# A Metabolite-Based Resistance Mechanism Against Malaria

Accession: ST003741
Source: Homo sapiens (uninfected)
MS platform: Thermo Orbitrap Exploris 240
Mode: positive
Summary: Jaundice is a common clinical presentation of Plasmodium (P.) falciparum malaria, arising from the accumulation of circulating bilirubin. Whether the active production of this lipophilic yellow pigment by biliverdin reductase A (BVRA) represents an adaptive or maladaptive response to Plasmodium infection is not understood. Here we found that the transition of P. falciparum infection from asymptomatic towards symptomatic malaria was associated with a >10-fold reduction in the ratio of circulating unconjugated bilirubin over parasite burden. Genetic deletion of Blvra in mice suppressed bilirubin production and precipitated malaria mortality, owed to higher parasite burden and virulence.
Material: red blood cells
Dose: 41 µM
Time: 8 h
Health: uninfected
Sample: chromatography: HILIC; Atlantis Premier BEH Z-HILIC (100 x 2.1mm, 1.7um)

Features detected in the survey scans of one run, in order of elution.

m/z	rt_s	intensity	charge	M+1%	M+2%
194.1172	8	2.0e5	-	-	-
393.3383	9	1.1e5	-	-	-
60.0442	15	6.7e5	-	-	-
721.5056	42	8.8e4	1	49	-
776.2305	42	7.5e4	-	-	-
647.4574	43	5.8e5	1	44	12
680.4788	43	3.5e5	1	36	-
628.1935	43	2.3e5	1	43	31
663.4522	43	1.7e5	1	59	-
702.2126	43	1.3e5	1	64	38
707.4897	43	8.9e4	-	-	-
371.1004	43	7.9e4	-	-	-
554.1749	44	2.7e5	1	43	-
750.4055	44	1.4e5	1	46	41
615.4540	44	1.3e5	2	74	-
549.4147	44	1.2e5	-	-	-
601.4386	44	9.9e4	2	56	-
623.4514	44	9.8e4	-	-	-
527.4016	44	9.7e4	2	58	-
667.4776	44	8.0e4	-	-	-
448.2897	44	7.8e4	-	-	-
394.3521	45	4.9e5	1	24	-
424.3627	45	4.1e5	1	26	-
333.2995	45	2.8e5	-	-	-
378.3571	45	2.3e5	1	33	-
556.4407	45	2.3e5	1	37	-
526.4304	45	2.0e5	1	33	-
637.4671	45	1.9e5	2	47	-
644.4932	45	1.9e5	-	-	-
593.4409	45	1.9e5	2	56	-
408.3676	45	1.8e5	-	-	-
364.3415	45	1.8e5	-	-	-
319.2838	45	1.7e5	-	-	-
688.5189	45	1.4e5	-	-	-
614.4824	45	1.4e5	-	-	-
571.4277	45	1.3e5	2	84	-
579.4256	45	1.3e5	2	60	-
370.2582	45	1.3e5	-	-	-
557.4122	45	1.2e5	2	43	-
689.4903	45	1.1e5	-	-	-
463.3421	45	8.8e4	-	-	-
356.2790	45	8.7e4	-	-	-
600.4278	45	7.9e4	-	-	-
725.5191	45	7.9e4	2	93	-
645.9667	45	7.7e4	-	-	-
498.3995	45	7.5e4	-	-	-
237.1118	45	7.3e4	-	-	-
377.3255	45	7.3e4	-	-	-
336.3103	46	5.4e5	1	13	-
438.3782	46	4.7e5	1	27	-
380.3364	46	3.7e5	1	24	-
468.3884	46	3.7e5	1	28	-
482.4041	46	3.5e5	1	23	-
512.4146	46	3.5e5	1	30	-
325.2004	46	3.3e5	1	22	-
558.4201	46	3.2e5	-	-	-
504.2750	46	3.1e5	1	23	-
499.2599	46	3.0e5	1	29	-
479.1624	46	2.6e5	-	-	-
308.2791	46	2.5e5	-	-	-
600.4669	46	2.1e5	1	36	-
485.2440	46	2.0e5	-	-	-
570.4566	46	1.9e5	1	40	-
322.2947	46	1.6e5	-	-	-
659.4797	46	1.6e5	2	60	-
484.3470	46	1.5e5	1	50	-
491.3731	46	1.5e5	-	-	-
616.4613	46	1.4e5	-	-	-
496.4201	46	1.3e5	-	-	-
440.2110	46	1.3e5	-	-	-
378.2114	46	1.3e5	-	-	-
305.2682	46	1.2e5	-	-	-
540.4461	46	1.2e5	-	-	-
882.4581	46	1.1e5	-	-	-
476.2442	46	1.1e5	-	-	-
440.3210	46	1.1e5	-	-	-
542.3885	46	1.1e5	-	-	-
433.1987	46	1.1e5	-	-	-
532.3837	46	1.1e5	-	-	-
514.2960	46	1.0e5	-	-	-
296.2579	46	1.0e5	-	-	-
703.5061	46	1.0e5	2	76	-
291.2526	46	1.0e5	-	-	-
352.3052	46	9.1e4	-	-	-
306.2998	46	8.7e4	-	-	-
681.4945	46	8.6e4	2	100	-
289.2733	46	8.6e4	-	-	-
507.3679	46	8.2e4	-	-	-
440.3575	46	7.4e4	-	-	-
328.2477	46	7.4e4	-	-	-
776.5717	46	7.2e4	-	-	-
363.3099	46	7.1e4	-	-	-
498.3630	46	7.1e4	-	-	-
584.4721	46	6.9e4	-	-	-
500.3784	47	6.4e5	1	30	-
119.0833	47	5.7e5	-	-	-
119.0852	47	4.5e5	-	-	-
441.2069	47	4.3e5	1	27	-
457.2375	47	4.2e5	-	-	-
446.2529	47	3.3e5	1	31	-
277.2005	47	3.0e5	-	-	-
397.2002	47	3.0e5	1	29	-
514.3152	47	2.7e5	1	31	-
502.2789	47	2.5e5	1	46	-
295.1171	47	2.3e5	-	-	-
135.0778	47	2.3e5	-	-	-
135.0800	47	2.0e5	-	-	-
322.2582	47	2.0e5	-	-	-
171.1377	47	2.0e5	-	-	-
368.2636	47	1.9e5	-	-	-
225.1482	47	1.9e5	-	-	-
544.3626	47	1.5e5	-	-	-
463.1887	47	1.3e5	-	-	-
426.3054	47	1.1e5	-	-	-
208.0964	47	1.0e5	-	-	-
435.2113	47	1.0e5	-	-	-
298.2735	47	9.3e4	-	-	-
158.1536	47	9.2e4	-	-	-
450.2324	47	9.0e4	-	-	-
330.2635	47	7.7e4	-	-	-
341.1952	47	7.4e4	-	-	-
404.2062	48	6.8e5	1	27	15
329.1491	48	5.5e5	1	15	-
387.1796	48	4.1e5	1	18	-
294.2270	48	3.5e5	-	-	-
254.1019	48	3.4e5	1	14	-
178.0859	48	2.2e5	-	-	-
293.1953	48	1.5e5	-	-	-
115.0679	48	1.4e5	-	-	-
331.1282	48	1.3e5	-	-	-
270.1324	48	1.2e5	-	-	-
382.2791	48	1.1e5	-	-	-
552.2641	48	1.1e5	-	-	-
311.1849	48	1.1e5	-	-	-
359.1595	48	9.9e4	-	-	-
386.2530	48	9.8e4	-	-	-
241.1431	48	9.0e4	-	-	-
172.1693	48	7.8e4	-	-	-
277.1793	48	7.8e4	-	-	-
155.1064	48	7.7e4	-	-	-
498.2639	48	7.0e4	-	-	-
269.1280	49	3.0e5	-	-	-
367.2683	49	2.3e5	-	-	-
625.1773	49	2.0e5	1	51	67
480.2125	49	1.8e5	-	-	-
255.1124	49	1.7e5	-	-	-
392.2173	49	1.7e5	-	-	-
665.2442	49	1.5e5	1	54	-
428.3210	49	1.4e5	-	-	-
310.2219	49	1.3e5	-	-	-
415.2255	49	1.2e5	-	-	-
629.1731	49	1.1e5	-	-	-
324.2377	49	1.0e5	-	-	-
348.2376	49	9.2e4	-	-	-
338.2532	49	8.7e4	-	-	-
369.1414	49	8.4e4	-	-	-
456.3162	49	7.9e4	-	-	-
391.1861	49	7.8e4	-	-	-
421.1961	49	7.5e4	-	-	-
398.2743	49	7.2e4	-	-	-
358.2218	49	7.2e4	-	-	-
80.0493	49	5.1e5	-	-	-
228.1954	49	4.8e5	1	17	-
182.1536	49	2.8e5	-	-	-
214.1798	49	1.9e5	-	-	-
468.2428	49	1.7e5	-	-	-
302.1957	49	1.6e5	-	-	-
274.1646	49	1.4e5	-	-	-
496.2746	49	1.1e5	-	-	-
344.2061	49	1.0e5	-	-	-
330.2269	49	8.9e4	-	-	-
227.1274	49	8.4e4	-	-	-
244.1539	49	7.5e4	-	-	-
340.2325	49	7.3e4	-	-	-
360.2012	49	7.3e4	-	-	-
374.2529	49	7.1e4	-	-	-
389.1700	49	7.0e4	-	-	-
326.2531	50	4.5e5	-	-	-
345.1439	50	4.2e5	-	-	-
244.1903	50	3.3e5	-	-	-
184.0965	50	3.2e5	-	-	-
226.1798	50	2.9e5	-	-	-
424.2169	50	2.5e5	-	-	-
272.1124	50	2.4e5	-	-	-
194.0808	50	2.1e5	-	-	-
82.0649	50	2.1e5	-	-	-
200.1641	50	1.9e5	-	-	-
370.2793	50	1.9e5	-	-	-
452.2483	50	1.8e5	-	-	-
152.0704	50	1.6e5	-	-	-
429.1723	50	1.6e5	-	-	-
249.1693	50	1.5e5	-	-	-
288.1801	50	1.3e5	-	-	-
354.2844	50	1.3e5	-	-	-
360.2375	50	1.1e5	-	-	-
481.2164	50	1.0e5	-	-	-
414.3054	50	9.8e4	-	-	-
478.1964	50	7.2e4	-	-	-
380.1909	51	3.9e5	-	-	-
385.1462	51	3.2e5	-	-	-
